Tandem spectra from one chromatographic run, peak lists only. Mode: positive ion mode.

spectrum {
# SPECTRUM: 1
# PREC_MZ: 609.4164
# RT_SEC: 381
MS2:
195.1159 0.86
225.1299 0.84
243.1356 0.96
254.2799 0.84
291.1350 0.89
298.1191 1.00
328.1689 0.89
340.2116 0.95
368.3199 0.91
437.1477 0.95
448.0983 0.96
515.8098 0.84
550.2349 0.86
574.2000 0.86
}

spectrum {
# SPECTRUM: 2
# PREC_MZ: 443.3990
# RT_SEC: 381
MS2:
125.0993 1.00
125.1327 0.60
143.0862 0.71
177.1177 0.54
249.1094 0.54
315.1708 0.60
338.2035 0.63
365.2829 0.63
402.9413 0.58
409.3360 0.63
410.3618 0.55
425.3423 0.92
426.3436 0.55
441.3157 0.87
}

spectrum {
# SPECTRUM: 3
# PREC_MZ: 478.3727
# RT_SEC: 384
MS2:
175.0098 0.51
261.1124 0.51
279.1251 0.52
297.0969 0.58
372.6675 0.55
382.9547 0.52
385.2047 0.56
385.2711 0.54
419.1947 0.61
426.3377 0.54
434.2547 1.00
449.2852 0.81
453.2482 0.57
476.3531 0.79
}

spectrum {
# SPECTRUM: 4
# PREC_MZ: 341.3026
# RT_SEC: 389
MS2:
95.0857 0.58
101.0115 0.62
127.9823 0.47
133.0672 0.52
139.0128 0.49
163.1109 0.42
201.1364 0.44
209.0845 0.46
229.2056 0.45
312.1778 0.48
313.1312 0.44
321.2457 0.46
322.1989 0.43
325.2418 1.00
}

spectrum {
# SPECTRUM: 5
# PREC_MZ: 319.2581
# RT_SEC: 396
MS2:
136.0906 0.40
138.1082 0.32
151.0799 0.41
166.0587 0.37
183.0676 0.41
197.1135 0.42
212.1710 0.35
245.1617 0.33
247.1315 0.33
261.1952 0.36
286.1520 0.36
301.2187 0.33
303.2204 0.58
317.2093 1.00
}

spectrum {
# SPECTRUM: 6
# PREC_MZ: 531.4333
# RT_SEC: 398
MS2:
119.0825 0.04
181.1535 0.04
269.1856 0.04
278.2069 0.05
330.9142 0.04
354.1771 0.04
386.2670 0.06
387.6565 0.04
404.2755 1.00
405.2809 0.22
406.2851 0.08
417.3385 0.04
489.0045 0.04
492.1644 0.05
}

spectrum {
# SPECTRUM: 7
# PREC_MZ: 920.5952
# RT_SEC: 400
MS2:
91.0531 0.83
261.1518 0.64
344.1983 0.83
387.0459 0.67
411.1104 0.73
453.9471 0.69
468.1005 0.66
517.7781 0.66
579.1797 0.69
586.2642 0.67
593.7844 0.69
789.9773 0.97
805.4376 1.00
851.8147 0.81
}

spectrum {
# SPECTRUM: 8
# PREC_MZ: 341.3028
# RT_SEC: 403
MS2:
133.0671 0.82
166.0307 0.73
177.9965 0.77
184.9436 0.76
207.1051 1.00
208.1073 0.71
215.0677 0.86
242.1184 0.73
246.1506 0.77
258.9462 0.86
295.1686 0.80
316.1980 0.82
335.9970 0.77
339.3461 0.98
}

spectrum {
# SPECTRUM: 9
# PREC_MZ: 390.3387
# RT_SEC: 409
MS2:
164.1010 0.21
221.1752 0.16
233.1750 0.16
250.1764 0.24
261.2064 1.00
262.1776 0.92
263.1795 0.24
274.2150 0.15
278.2067 0.16
301.2022 0.16
302.2082 0.48
303.2121 0.16
372.2878 0.59
373.2900 0.23
}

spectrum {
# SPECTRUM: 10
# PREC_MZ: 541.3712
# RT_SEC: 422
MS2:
219.1009 0.03
221.1501 0.05
237.1102 0.03
241.1285 0.03
327.1559 0.04
345.2018 0.19
346.2068 0.06
373.1980 1.00
374.1987 0.17
387.2105 0.03
467.2423 0.05
485.2449 0.03
523.3073 0.13
524.2930 0.03
}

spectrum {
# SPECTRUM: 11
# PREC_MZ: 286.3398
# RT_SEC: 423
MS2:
119.0869 0.13
121.0272 0.12
144.0997 0.13
161.9846 0.14
206.1031 0.11
215.1992 0.14
241.1228 0.13
247.1008 0.12
247.1790 0.13
247.9648 0.12
268.2964 0.19
279.1382 0.14
284.2937 0.17
284.3305 1.00
}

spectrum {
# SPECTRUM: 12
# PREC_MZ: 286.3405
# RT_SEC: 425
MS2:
131.9631 0.23
141.9580 0.20
188.9264 0.19
207.2099 0.20
218.7719 0.19
220.9354 0.20
239.1463 0.22
241.0176 0.20
256.1778 0.18
268.2365 0.18
270.2313 0.19
271.0791 0.18
284.3001 0.23
284.3332 1.00
}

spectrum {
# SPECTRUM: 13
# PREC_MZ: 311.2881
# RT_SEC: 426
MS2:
90.1022 0.54
145.0994 0.46
158.1027 0.44
233.0770 0.48
243.9388 0.52
248.9771 0.58
250.1496 0.44
273.2515 0.65
280.1689 0.50
288.6989 1.00
291.2238 0.48
297.7065 0.46
298.1977 0.46
309.1949 0.88
}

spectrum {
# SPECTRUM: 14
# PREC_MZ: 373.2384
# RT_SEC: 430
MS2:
145.0875 0.40
177.1611 0.39
179.0677 0.40
182.0299 0.37
233.0741 0.35
277.2095 0.37
278.1279 0.43
286.1353 0.43
289.2378 0.48
294.1539 0.35
311.1620 0.37
317.2139 0.43
337.6691 0.48
371.1662 1.00
}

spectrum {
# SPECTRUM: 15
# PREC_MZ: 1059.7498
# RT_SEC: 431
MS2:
175.0408 0.06
207.1036 0.07
345.2034 0.16
373.1985 0.70
374.2002 0.13
389.1931 0.07
438.3046 0.07
480.7538 0.06
483.2656 0.06
524.3015 0.08
541.3114 1.00
542.3176 0.39
667.8980 0.07
1046.6035 0.06
}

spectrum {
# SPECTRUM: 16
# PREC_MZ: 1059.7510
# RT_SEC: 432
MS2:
179.0965 0.03
219.0975 0.05
220.1053 0.03
301.1780 0.03
305.2150 0.03
315.1535 0.03
345.2002 0.21
346.2107 0.06
373.1954 0.19
374.2021 0.04
541.3132 1.00
541.3958 0.03
542.3146 0.35
543.3193 0.07
}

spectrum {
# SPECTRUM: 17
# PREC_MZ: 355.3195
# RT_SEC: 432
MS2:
101.0753 0.65
133.1060 0.67
156.1765 0.75
173.1349 0.65
198.1877 0.64
224.1684 0.72
224.1918 1.00
255.2356 0.67
270.1426 0.70
307.8681 0.70
313.3208 0.70
317.1573 0.68
322.1553 0.70
329.1605 0.72
}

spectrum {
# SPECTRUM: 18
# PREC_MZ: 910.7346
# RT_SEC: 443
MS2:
173.0986 0.13
224.1068 0.10
236.1679 0.11
262.1754 0.26
290.2092 0.12
290.2329 0.11
373.1949 0.29
392.3141 1.00
393.3139 0.33
394.3144 0.12
541.3127 0.40
542.3157 0.31
619.8034 0.12
908.5369 0.13
}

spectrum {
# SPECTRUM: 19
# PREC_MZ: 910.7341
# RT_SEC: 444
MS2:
248.1559 0.08
262.1796 0.31
263.1783 0.08
344.8407 0.06
366.9849 0.07
374.1989 0.11
374.2974 0.08
392.3116 1.00
393.3185 0.31
394.3271 0.06
541.3162 0.29
541.3802 0.09
542.3201 0.16
546.2986 0.06
}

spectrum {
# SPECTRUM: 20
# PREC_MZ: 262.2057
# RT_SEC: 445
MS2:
76.9819 0.64
101.9435 0.70
109.1044 0.75
138.0991 0.66
167.9850 1.00
175.1122 0.59
185.1034 0.81
194.1140 0.94
195.0688 0.63
198.1180 0.94
207.0954 0.98
219.0957 0.59
225.0943 0.67
260.2832 0.61
}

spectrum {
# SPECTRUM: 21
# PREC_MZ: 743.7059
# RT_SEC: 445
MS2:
142.1562 0.04
212.2016 0.03
262.1747 0.07
264.1883 0.03
335.2925 0.03
336.3235 0.03
352.3190 0.03
374.3019 1.00
375.2488 0.05
375.3040 0.33
376.3140 0.14
377.3191 0.03
392.3121 0.18
393.3154 0.03
}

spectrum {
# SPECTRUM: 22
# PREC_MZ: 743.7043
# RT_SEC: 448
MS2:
190.0991 0.03
242.2119 0.03
351.2593 0.03
371.1673 0.05
373.1902 0.05
374.3029 1.00
374.4174 0.03
375.3060 0.23
376.3106 0.05
377.3206 0.04
392.3108 0.11
393.3214 0.08
546.7600 0.04
741.4802 0.03
}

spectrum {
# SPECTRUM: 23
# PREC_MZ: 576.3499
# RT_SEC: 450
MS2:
54.0690 0.64
135.0425 0.90
139.0809 0.68
158.9628 0.60
166.0862 1.00
188.0718 0.60
203.1491 0.59
236.1226 0.84
284.1842 0.60
335.1669 0.63
404.2856 0.59
447.6869 0.66
463.1380 0.57
539.3032 0.64
}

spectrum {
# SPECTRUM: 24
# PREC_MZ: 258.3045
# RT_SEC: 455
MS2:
97.0655 0.04
97.9949 0.04
152.0898 0.04
157.0844 0.05
180.9558 0.04
185.9332 0.05
190.0662 0.05
204.9881 0.04
207.1703 0.04
214.9195 0.04
226.9164 0.04
240.2343 0.05
241.1511 0.06
256.2623 1.00
}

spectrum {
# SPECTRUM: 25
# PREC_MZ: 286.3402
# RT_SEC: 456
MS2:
58.9133 0.50
141.1581 0.35
147.1179 0.41
150.1037 0.41
165.1709 0.33
173.0596 0.66
197.0249 0.36
207.1015 0.35
225.1186 0.37
264.1597 0.50
265.0142 0.40
266.2043 0.32
284.2993 1.00
284.3287 0.57
}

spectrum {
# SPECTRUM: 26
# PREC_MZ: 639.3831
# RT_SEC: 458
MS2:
139.1066 0.24
163.1085 0.25
236.0888 0.26
289.1767 0.24
308.3056 0.26
447.3036 0.28
539.2580 0.41
579.2963 1.00
580.2944 0.61
589.4088 0.27
594.7841 0.24
595.3357 0.26
637.2963 0.40
637.4266 0.42
}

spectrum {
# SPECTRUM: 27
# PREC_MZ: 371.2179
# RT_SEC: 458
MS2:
168.0008 0.24
191.1484 0.22
205.1275 0.23
212.1716 0.21
226.1825 0.23
245.1096 0.25
275.3253 0.27
309.7081 0.22
312.3153 0.20
313.1738 0.20
337.1914 0.19
341.2481 0.20
369.1957 0.25
369.2976 1.00
}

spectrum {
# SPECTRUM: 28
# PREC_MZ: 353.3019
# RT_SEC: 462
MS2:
128.1439 0.19
142.1597 0.29
143.1612 0.23
165.1611 0.19
174.1335 0.16
175.1517 0.21
210.1839 0.75
212.1989 0.18
278.2445 0.30
317.2777 0.25
335.2933 1.00
336.2965 0.51
338.3395 0.31
351.2477 0.18
}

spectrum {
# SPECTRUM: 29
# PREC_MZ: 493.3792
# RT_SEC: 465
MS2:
137.1377 0.64
154.9668 0.53
235.0231 0.56
238.0864 0.53
266.1458 0.68
275.3122 0.61
277.1078 0.67
327.1469 0.66
388.2765 1.00
392.3016 0.58
483.2586 0.58
490.4277 0.63
491.2962 0.59
491.7505 0.54
}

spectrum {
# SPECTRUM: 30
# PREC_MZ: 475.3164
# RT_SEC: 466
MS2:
191.1122 0.86
194.0534 0.46
219.1049 0.46
229.0855 0.45
307.1359 0.45
343.2469 0.51
345.2306 1.00
349.2596 0.48
380.1449 0.47
381.1891 0.48
427.2586 0.45
445.7690 0.50
460.3842 0.56
472.3450 0.96
}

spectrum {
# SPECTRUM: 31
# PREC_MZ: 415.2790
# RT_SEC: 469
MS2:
121.1127 0.13
135.1156 0.09
295.1963 0.28
296.2067 0.12
313.2044 0.35
331.2133 0.12
369.2340 0.12
375.2441 0.14
376.3161 0.21
377.3300 0.12
380.7153 0.10
387.2506 0.12
399.3358 0.09
413.3250 1.00
}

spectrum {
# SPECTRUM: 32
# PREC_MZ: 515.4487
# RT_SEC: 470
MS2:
131.0006 0.08
223.0487 0.10
231.1419 0.09
295.1951 0.06
313.2089 0.07
313.2689 0.06
314.2770 0.06
331.2130 0.06
350.2567 1.00
350.7617 0.35
351.2626 0.10
351.7571 0.06
387.2366 0.10
405.2502 0.07
}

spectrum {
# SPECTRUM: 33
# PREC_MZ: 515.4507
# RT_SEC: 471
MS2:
131.0037 0.07
157.1069 0.05
223.0479 0.12
231.1441 0.16
295.1956 0.11
313.2068 0.19
322.2557 0.05
328.7217 0.06
350.2563 1.00
350.7598 0.32
351.2606 0.16
351.7584 0.09
359.2585 0.10
387.2414 0.12
}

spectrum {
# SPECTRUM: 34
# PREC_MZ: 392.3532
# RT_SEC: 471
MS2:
119.0850 0.10
136.0750 0.11
192.1319 0.25
221.1765 0.18
236.1606 0.13
250.1796 0.18
262.1759 1.00
262.2199 0.12
263.1795 0.27
276.1880 0.20
290.2016 0.12
336.3216 0.15
374.3011 0.25
384.6820 0.11
}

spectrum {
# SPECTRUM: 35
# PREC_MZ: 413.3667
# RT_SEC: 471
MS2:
170.8420 0.34
224.1138 0.25
285.2251 0.25
286.2408 0.25
295.1954 1.00
313.1999 0.55
331.2169 0.43
349.2173 0.27
353.3174 0.25
360.7765 0.36
368.3860 0.26
369.2277 0.53
376.3201 0.45
387.2318 0.37
}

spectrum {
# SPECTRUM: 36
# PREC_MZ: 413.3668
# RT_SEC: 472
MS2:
100.0163 0.46
123.1225 0.42
147.0866 0.36
255.1826 0.39
295.1958 1.00
313.2036 0.37
317.2046 0.38
331.2143 0.51
362.7328 0.42
369.2304 0.66
376.3169 0.56
387.2443 0.52
393.7771 0.39
411.8136 0.41
}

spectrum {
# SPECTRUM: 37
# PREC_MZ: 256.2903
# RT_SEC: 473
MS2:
107.0873 0.62
109.0982 0.73
139.9866 0.56
141.9675 0.56
189.9969 0.48
191.9982 1.00
196.1207 0.47
217.9751 0.60
218.1485 0.65
232.9318 0.91
233.1445 0.73
239.2356 0.49
240.2678 0.53
254.0582 0.48
}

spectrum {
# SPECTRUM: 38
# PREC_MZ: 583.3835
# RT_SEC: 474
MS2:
266.2859 0.09
303.3053 0.09
410.3626 0.09
445.2833 0.09
447.3066 0.22
448.3142 0.12
452.2595 0.09
454.2550 0.08
465.2256 0.08
479.2411 0.11
526.2925 0.09
553.2742 0.16
554.3115 0.17
581.3109 1.00
}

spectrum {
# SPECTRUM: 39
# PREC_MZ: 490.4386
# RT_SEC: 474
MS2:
133.1062 0.47
145.0639 0.51
150.0523 0.41
222.1813 0.48
288.9226 0.53
342.1525 0.42
342.6716 0.44
353.2603 1.00
384.7358 0.47
401.1664 0.67
415.1872 0.56
438.1972 0.42
447.7324 0.44
488.3837 0.61
}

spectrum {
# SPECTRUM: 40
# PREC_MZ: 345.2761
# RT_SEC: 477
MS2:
125.0351 0.79
173.0334 0.85
178.0420 0.71
182.1594 0.73
184.0846 0.90
194.0034 0.71
196.2324 0.82
200.9006 0.71
211.0689 0.89
228.1167 0.71
281.2233 0.82
297.1655 0.82
314.1578 1.00
342.2597 0.73
}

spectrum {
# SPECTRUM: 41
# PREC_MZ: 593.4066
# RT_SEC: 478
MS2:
106.0054 0.15
199.0748 0.18
211.0201 0.15
219.0988 1.00
227.0691 0.20
382.1726 0.21
395.1805 0.15
396.1861 0.16
396.2302 0.17
397.2327 0.46
398.2370 0.19
425.2328 0.37
426.2299 0.22
440.2520 0.16
}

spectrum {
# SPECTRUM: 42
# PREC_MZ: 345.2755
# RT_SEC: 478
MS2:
105.0692 0.85
169.0291 0.68
171.0840 0.96
211.1126 0.74
235.1363 0.63
243.1111 0.72
253.1875 0.88
273.0524 0.64
287.1472 0.69
291.1362 1.00
313.2131 0.88
313.6992 0.83
343.1884 0.90
343.7195 0.69
}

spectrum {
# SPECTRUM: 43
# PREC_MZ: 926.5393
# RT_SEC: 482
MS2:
181.1578 0.50
281.1380 0.38
359.1603 0.41
409.1942 0.47
555.2291 0.41
756.2579 0.39
794.3345 0.58
876.4045 0.66
877.4125 0.41
878.3964 0.44
880.4835 0.38
908.4368 1.00
910.4293 0.40
922.0167 0.42
}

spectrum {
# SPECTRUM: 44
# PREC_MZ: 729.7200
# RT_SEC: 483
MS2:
107.9687 0.08
151.0731 0.08
259.0974 0.09
291.9275 0.08
315.1561 0.13
333.1047 0.08
360.0813 0.08
374.2981 0.11
376.3157 1.00
377.3214 0.20
378.3245 0.10
472.1694 0.08
614.4471 0.08
697.4905 0.09
}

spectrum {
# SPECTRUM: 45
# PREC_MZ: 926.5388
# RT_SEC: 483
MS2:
301.1473 0.45
553.2319 0.45
575.2225 0.49
675.3025 0.52
707.3328 0.80
709.3280 0.47
710.3444 0.59
756.2758 0.74
876.3953 0.58
877.4256 0.47
894.4113 0.59
908.4248 0.89
922.0156 1.00
923.0140 0.56
}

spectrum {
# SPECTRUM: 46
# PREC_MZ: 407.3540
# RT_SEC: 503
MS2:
149.0575 0.50
151.1442 0.50
225.0950 0.48
229.1611 0.48
247.1703 0.53
249.7797 0.48
290.6950 0.51
346.6806 0.46
351.1517 0.50
369.6629 0.55
385.2757 0.51
386.8786 0.46
405.2588 0.56
405.2949 1.00
}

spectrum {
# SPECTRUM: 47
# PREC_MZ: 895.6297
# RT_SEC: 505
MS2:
181.1248 0.57
191.1077 0.69
197.1510 0.72
223.1340 0.62
327.0540 0.57
329.1733 0.58
366.0836 0.56
379.1882 0.64
380.7590 0.67
382.6521 0.70
393.2607 0.68
479.3965 0.58
512.3116 0.72
539.2952 1.00
}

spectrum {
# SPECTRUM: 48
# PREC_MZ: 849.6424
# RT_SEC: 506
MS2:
224.1201 0.91
238.1637 0.65
291.0686 0.55
339.2826 0.55
367.8751 0.59
397.2323 0.62
455.3063 0.87
459.3400 0.64
510.0937 0.65
521.2493 0.87
533.3936 1.00
597.4186 0.62
803.8431 0.69
847.5533 0.82
}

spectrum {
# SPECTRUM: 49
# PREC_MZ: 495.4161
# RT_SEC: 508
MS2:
131.0016 0.11
156.0383 0.28
169.0459 0.35
267.1581 0.12
295.1856 0.13
336.2791 1.00
336.7782 0.31
337.7769 0.12
352.2567 0.17
367.2467 0.12
381.2621 0.16
393.2622 0.73
394.2653 0.16
477.3514 0.12
}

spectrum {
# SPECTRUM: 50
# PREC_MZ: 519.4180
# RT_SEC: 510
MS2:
121.0626 0.38
130.9780 0.39
140.0753 0.49
167.9108 0.39
192.1045 0.31
224.9040 0.31
226.9466 0.34
273.1642 0.32
421.2947 0.31
463.3164 1.00
481.3264 0.46
495.3006 0.32
517.3086 0.34
517.3679 0.40
}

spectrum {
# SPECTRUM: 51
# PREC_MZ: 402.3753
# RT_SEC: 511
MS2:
147.1156 0.52
163.1495 0.54
181.1675 0.56
201.1380 0.54
235.1394 0.56
281.2105 0.58
309.1662 0.61
315.1035 0.62
354.1896 0.54
355.2505 0.78
388.3241 0.75
399.2796 0.59
400.2800 1.00
400.3065 0.65
}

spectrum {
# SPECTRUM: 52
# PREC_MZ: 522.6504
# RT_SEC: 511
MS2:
137.0587 0.25
156.0389 0.26
175.0693 0.21
262.9294 0.21
302.1915 0.23
441.3279 0.20
447.3381 0.27
463.3202 0.39
465.3292 0.22
465.3893 0.21
481.3286 1.00
482.3186 0.37
484.3342 0.20
503.4464 0.21
}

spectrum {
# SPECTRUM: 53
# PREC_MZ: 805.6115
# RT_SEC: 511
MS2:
145.1054 0.59
186.1939 0.67
279.0991 0.59
327.2337 0.59
376.3360 0.62
425.2957 0.69
425.3286 0.58
464.2782 0.69
522.5924 0.71
526.7372 0.62
573.7353 0.62
593.4564 1.00
736.7246 0.60
800.6302 0.67
}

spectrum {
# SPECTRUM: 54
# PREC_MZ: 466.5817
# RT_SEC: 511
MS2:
96.0859 0.77
129.0496 0.82
155.1132 0.84
159.1160 0.81
203.1579 0.89
205.1508 0.82
214.0572 0.81
214.2494 0.86
262.9230 0.77
353.2578 0.81
355.1901 0.82
379.7267 1.00
463.3770 0.82
463.7853 0.74
}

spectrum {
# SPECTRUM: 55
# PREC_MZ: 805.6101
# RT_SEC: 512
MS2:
171.0833 0.64
172.0406 0.55
179.0927 0.54
181.1408 0.70
185.1530 0.52
226.9489 1.00
367.2913 0.53
448.0877 0.52
465.1964 0.50
467.1768 0.50
493.1335 0.51
536.2648 0.52
571.6167 0.49
595.2078 0.49
}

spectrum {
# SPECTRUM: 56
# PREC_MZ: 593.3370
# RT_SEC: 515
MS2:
368.3176 0.34
456.4105 0.36
460.2194 0.43
461.2372 0.48
476.4059 1.00
478.4226 0.42
492.2456 0.43
494.4066 0.45
505.2199 0.41
506.2763 0.48
533.2543 0.70
534.2855 0.38
574.4756 0.41
590.4630 0.37
}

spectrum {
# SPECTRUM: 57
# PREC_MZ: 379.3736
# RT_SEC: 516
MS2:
123.1160 0.75
147.1138 0.71
199.1479 0.66
201.1615 1.00
213.1660 0.93
215.1858 0.57
227.1794 0.63
253.1922 0.76
255.2110 0.66
363.3256 0.95
364.3231 0.71
376.3142 0.57
377.1760 0.77
377.3212 0.88
}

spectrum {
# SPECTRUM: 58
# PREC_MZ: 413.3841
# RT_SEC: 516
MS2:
105.0816 0.24
121.1021 0.25
161.0949 0.26
175.1147 0.25
187.1475 0.27
199.1490 0.37
211.1561 0.24
214.1650 0.24
298.2339 0.23
342.2089 0.24
371.1658 0.23
377.3151 0.32
395.3310 1.00
396.3376 0.42
}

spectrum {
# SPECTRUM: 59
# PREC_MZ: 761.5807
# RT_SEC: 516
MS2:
189.1815 0.86
203.0502 0.86
216.9255 0.98
261.0102 0.93
267.1698 0.97
270.0852 0.95
288.9203 0.81
342.1574 1.00
389.1128 0.85
460.0992 0.90
473.3080 0.92
587.1769 0.88
600.3594 0.86
759.5305 0.81
}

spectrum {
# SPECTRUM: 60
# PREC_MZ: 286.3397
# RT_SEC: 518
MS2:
145.1456 0.31
193.1039 0.36
194.2448 0.29
209.0533 0.43
212.1197 0.33
225.0799 0.46
249.2484 0.40
256.1784 0.34
257.1089 0.33
262.1748 0.44
268.2926 0.30
284.2935 1.00
}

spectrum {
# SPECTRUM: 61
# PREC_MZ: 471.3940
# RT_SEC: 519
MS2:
127.0613 0.75
231.1017 0.84
320.1883 0.82
325.6659 1.00
337.0784 0.79
346.1729 0.91
355.9175 0.84
394.3063 0.79
425.2582 0.87
433.3135 0.82
445.2191 0.79
455.3478 0.77
469.3021 0.84
469.3978 0.82
}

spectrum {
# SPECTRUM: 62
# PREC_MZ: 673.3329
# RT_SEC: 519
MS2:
163.1137 0.42
262.2327 0.40
266.2790 0.46
339.3287 0.46
418.2953 0.42
447.3628 0.42
470.0791 0.42
473.3758 0.69
474.3535 0.83
600.3243 0.46
613.2425 1.00
615.2361 0.42
671.4554 0.42
671.4946 0.56
}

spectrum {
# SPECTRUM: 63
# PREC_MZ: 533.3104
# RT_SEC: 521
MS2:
423.2847 0.12
456.2287 0.15
470.2432 0.14
471.2471 0.17
473.2270 0.11
487.2466 0.16
500.2175 0.23
501.2231 0.20
505.2607 0.22
507.2595 0.11
515.2430 1.00
516.2457 0.71
517.2401 0.21
531.2341 0.12
}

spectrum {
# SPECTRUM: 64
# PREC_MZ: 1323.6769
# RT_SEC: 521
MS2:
109.0610 0.08
226.9543 0.11
377.0943 0.09
469.2815 0.09
489.3886 0.08
524.5002 0.09
573.2201 0.08
671.4742 0.09
672.4846 0.11
673.2630 1.00
673.4776 0.21
674.2628 0.52
675.2701 0.15
695.4637 0.09
}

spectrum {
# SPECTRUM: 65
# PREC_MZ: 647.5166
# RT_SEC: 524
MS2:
193.1234 0.23
266.2845 0.28
379.3178 0.26
476.3741 0.23
530.4139 0.26
555.4026 0.82
556.4034 0.40
569.4099 0.42
573.2505 0.21
587.4261 1.00
588.4308 0.39
614.4743 0.30
615.4744 0.27
645.4339 0.24
}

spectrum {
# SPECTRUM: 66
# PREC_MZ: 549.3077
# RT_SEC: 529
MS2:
123.0803 0.24
350.2811 0.27
364.2974 0.28
421.2378 0.28
437.2399 0.31
461.1968 0.31
466.2254 0.24
476.2140 1.00
477.2201 0.65
503.2417 0.43
504.2499 0.27
521.2551 0.75
546.4152 0.25
546.4477 0.36
}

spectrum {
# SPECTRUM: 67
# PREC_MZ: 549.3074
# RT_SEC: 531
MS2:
179.1410 0.51
210.1159 0.36
263.1211 0.39
448.2242 0.80
450.2369 0.40
461.1922 0.53
476.2189 1.00
477.2212 0.57
477.2629 0.91
478.2691 0.60
493.2419 0.63
504.2536 0.61
505.2516 0.65
521.2467 0.84
}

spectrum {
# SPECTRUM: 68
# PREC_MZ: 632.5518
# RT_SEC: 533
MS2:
211.0258 0.11
226.9520 0.24
266.2817 0.12
353.3024 0.17
363.1425 0.11
382.3334 0.16
490.3843 0.13
556.4620 0.10
580.4696 0.11
584.4296 0.19
585.4333 0.24
586.4415 0.10
629.4210 1.00
630.4286 0.58
}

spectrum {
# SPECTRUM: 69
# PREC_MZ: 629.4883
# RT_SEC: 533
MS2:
109.1029 0.82
149.1356 1.00
163.0735 0.72
226.9530 0.75
319.6803 0.72
334.1633 0.73
424.9116 0.75
448.3392 0.78
449.3358 1.00
474.4149 0.82
564.3243 0.74
610.5123 0.82
612.4526 0.72
627.4315 0.78
}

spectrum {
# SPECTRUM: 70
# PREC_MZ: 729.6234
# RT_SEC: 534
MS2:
145.1077 0.48
210.0447 0.54
216.9229 0.46
227.0520 0.42
248.1593 0.74
279.1627 0.45
287.1984 0.43
346.0073 0.43
355.0932 0.48
361.2470 0.80
377.2576 0.50
434.2758 1.00
479.2717 0.68
533.3574 0.76
}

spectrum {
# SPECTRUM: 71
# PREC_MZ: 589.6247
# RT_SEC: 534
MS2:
131.0807 0.10
149.1404 0.10
199.1061 0.11
264.1315 0.11
281.1976 0.10
284.2934 0.17
303.1612 0.12
306.2777 1.00
306.3568 0.10
307.2815 0.45
377.2769 0.11
395.2642 0.11
477.2429 0.10
505.2435 0.11
}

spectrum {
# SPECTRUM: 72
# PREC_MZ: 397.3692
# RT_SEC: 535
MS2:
123.0831 0.43
135.0560 0.56
147.1401 0.41
149.1380 0.43
151.1151 0.45
239.1775 0.44
257.1099 0.42
282.6877 0.45
295.2442 0.45
309.1912 0.45
312.2425 0.52
349.3723 0.42
357.1425 0.53
379.3371 1.00
}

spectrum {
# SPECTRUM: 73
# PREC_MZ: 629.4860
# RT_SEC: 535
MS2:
133.0999 0.70
239.1444 0.57
260.1721 0.63
266.2844 0.86
273.0464 0.69
348.2983 0.68
378.2953 0.61
383.3419 0.60
500.4114 0.60
540.3694 0.70
596.4645 0.86
597.4678 0.65
612.4560 0.79
614.4879 1.00
}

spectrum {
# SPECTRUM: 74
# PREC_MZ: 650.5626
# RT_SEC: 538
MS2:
390.3369 0.29
448.3412 0.44
488.4030 0.27
490.3857 1.00
491.3907 0.39
504.4025 0.41
517.4053 0.34
532.4015 0.27
596.4662 0.28
614.4854 0.33
616.4914 0.51
630.4709 0.26
631.4673 0.34
648.4785 0.88
}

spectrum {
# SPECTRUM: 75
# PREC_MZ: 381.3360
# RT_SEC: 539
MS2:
82.8729 0.20
109.1008 0.35
175.1157 0.21
199.1510 0.21
215.1360 0.25
236.1660 0.21
298.1140 0.22
306.2841 0.22
318.1913 0.21
347.3212 0.26
369.2887 0.20
372.7956 0.21
378.9638 0.20
379.3177 1.00
}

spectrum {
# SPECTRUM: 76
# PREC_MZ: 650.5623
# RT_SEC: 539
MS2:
157.1022 0.23
226.9504 0.32
378.2968 0.32
448.3409 0.51
478.2083 0.24
488.4041 0.46
490.3860 1.00
491.3922 0.53
504.4014 0.55
505.4069 0.24
614.4684 0.27
616.4862 0.43
617.4909 0.24
648.4732 0.62
}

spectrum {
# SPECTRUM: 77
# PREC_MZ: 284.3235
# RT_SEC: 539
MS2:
67.9436 0.81
77.1098 0.70
115.0766 1.00
141.0191 0.72
160.9764 0.61
200.2025 0.63
230.1505 0.65
237.1853 0.95
237.3018 0.89
245.0699 0.68
247.2395 0.72
}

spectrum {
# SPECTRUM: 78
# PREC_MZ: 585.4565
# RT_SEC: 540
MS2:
221.0479 0.64
303.1231 0.62
304.1979 0.66
331.2199 0.63
370.2759 0.62
390.0558 0.67
427.2682 1.00
428.2847 0.64
435.3257 0.74
436.3678 0.60
457.0618 0.64
466.4036 0.60
537.2933 0.60
543.5098 0.66
}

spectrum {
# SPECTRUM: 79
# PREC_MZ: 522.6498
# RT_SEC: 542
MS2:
95.0494 0.36
183.0798 0.36
270.3157 1.00
271.3134 0.35
313.0942 0.38
344.7430 0.50
393.2693 0.38
401.1447 0.44
405.2719 0.48
438.4163 0.42
453.3138 0.41
485.3655 0.48
518.6323 0.37
519.3530 0.38
}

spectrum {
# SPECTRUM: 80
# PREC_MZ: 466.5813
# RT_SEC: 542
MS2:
149.1333 0.40
211.1334 0.43
243.2870 0.63
305.0768 0.50
353.3043 1.00
353.3708 0.39
364.2288 0.43
385.7650 0.41
401.3031 0.61
427.3804 0.39
445.3768 0.49
446.3756 0.64
453.3392 0.39
464.3879 0.45
}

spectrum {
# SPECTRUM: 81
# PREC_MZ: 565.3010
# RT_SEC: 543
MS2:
420.2325 0.36
452.2178 0.42
463.1755 0.27
477.1865 0.38
488.2181 0.27
491.2038 0.31
493.2578 0.69
503.2436 1.00
504.2445 0.31
505.2303 0.31
521.2525 0.84
522.2604 0.28
537.2461 0.92
538.2535 0.30
}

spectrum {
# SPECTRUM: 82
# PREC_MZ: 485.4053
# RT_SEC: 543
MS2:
139.1072 0.59
173.0970 0.63
266.2865 0.58
269.2166 0.61
317.2093 0.57
349.7968 0.63
353.3057 0.59
358.2801 0.59
382.2792 0.73
428.3922 0.61
437.2637 0.89
443.3083 0.62
482.8058 0.77
483.5345 1.00
}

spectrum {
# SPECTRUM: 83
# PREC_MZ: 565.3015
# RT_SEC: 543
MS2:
226.9506 0.20
421.2391 0.32
452.2271 0.22
463.1777 0.27
477.2166 0.20
488.2250 0.19
492.2183 0.28
493.2570 0.52
503.2429 1.00
504.2458 0.52
521.2487 0.76
522.2579 0.22
537.2480 0.47
538.2554 0.28
}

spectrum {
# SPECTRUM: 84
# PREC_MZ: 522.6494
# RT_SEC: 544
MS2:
142.0822 0.16
146.1090 0.13
155.0888 0.15
169.0399 0.14
182.0984 0.13
183.0690 0.14
270.3222 0.19
284.2926 0.15
300.6929 0.15
336.7582 0.18
359.7315 0.14
385.3705 0.14
485.3608 1.00
499.2820 0.18
}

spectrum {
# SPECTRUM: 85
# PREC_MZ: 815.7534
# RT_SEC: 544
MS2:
199.1484 0.03
220.9387 0.02
405.1197 0.02
449.9100 0.02
481.1852 0.02
485.3590 1.00
486.3630 0.33
487.3651 0.16
488.3631 0.02
489.3463 0.02
526.3844 0.02
557.3886 0.02
594.7867 0.03
811.5859 0.03
}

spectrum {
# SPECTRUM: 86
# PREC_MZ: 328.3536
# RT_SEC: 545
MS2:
97.0972 0.44
121.0980 0.46
226.2260 0.68
242.1480 0.45
269.1515 0.42
289.8993 0.49
307.2076 0.44
309.1532 0.42
309.2057 0.49
310.3117 1.00
310.3648 0.52
311.3156 0.81
326.3806 0.54
326.7094 0.49
}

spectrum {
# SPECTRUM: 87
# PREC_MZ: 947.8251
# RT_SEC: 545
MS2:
220.1410 0.03
226.9487 0.04
347.9313 0.03
374.2113 0.03
423.3625 0.04
450.5013 0.03
485.3594 1.00
486.3650 0.37
487.3672 0.13
503.3579 0.03
562.8892 0.03
565.2567 0.03
660.9642 0.03
732.5042 0.03
}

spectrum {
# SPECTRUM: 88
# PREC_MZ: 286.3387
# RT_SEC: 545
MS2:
130.1213 0.06
130.9830 0.07
173.1023 0.05
200.8622 0.05
204.8665 0.05
221.1281 0.06
240.2630 0.06
243.8850 0.06
255.1614 0.07
260.1212 0.07
266.2834 0.06
279.1764 0.06
284.2944 1.00
}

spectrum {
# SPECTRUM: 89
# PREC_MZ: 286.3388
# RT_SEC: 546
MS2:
161.1408 0.06
183.9478 0.08
190.0259 0.09
198.1417 0.08
204.8693 0.05
206.1243 0.06
220.9358 0.06
231.7686 0.06
261.1941 0.07
268.2937 0.07
284.2287 0.04
284.2948 1.00
}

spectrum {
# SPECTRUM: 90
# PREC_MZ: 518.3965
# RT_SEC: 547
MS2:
109.0532 0.49
128.0596 0.49
135.0323 1.00
147.1137 0.59
179.1437 0.53
221.0643 0.58
279.1930 0.53
363.2904 0.60
364.3019 0.54
401.2884 0.52
453.3479 0.52
483.3395 0.60
515.4656 0.61
516.3644 0.96
}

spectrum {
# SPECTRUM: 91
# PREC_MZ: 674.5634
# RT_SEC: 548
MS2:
109.0656 0.14
307.2583 0.20
345.2345 0.15
378.2975 0.20
419.2904 0.12
433.3560 0.44
474.3555 1.00
475.3568 0.49
476.3614 0.24
528.4000 0.28
529.4017 0.13
640.4923 0.15
671.4556 0.19
672.4744 0.15
}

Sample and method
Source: Cyanobacteria
Instrument: maXis
Preparation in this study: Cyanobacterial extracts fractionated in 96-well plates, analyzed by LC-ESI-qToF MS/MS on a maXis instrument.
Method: LC-ESI-qToF MS/MS, maXis
Title: Cyanobacteria
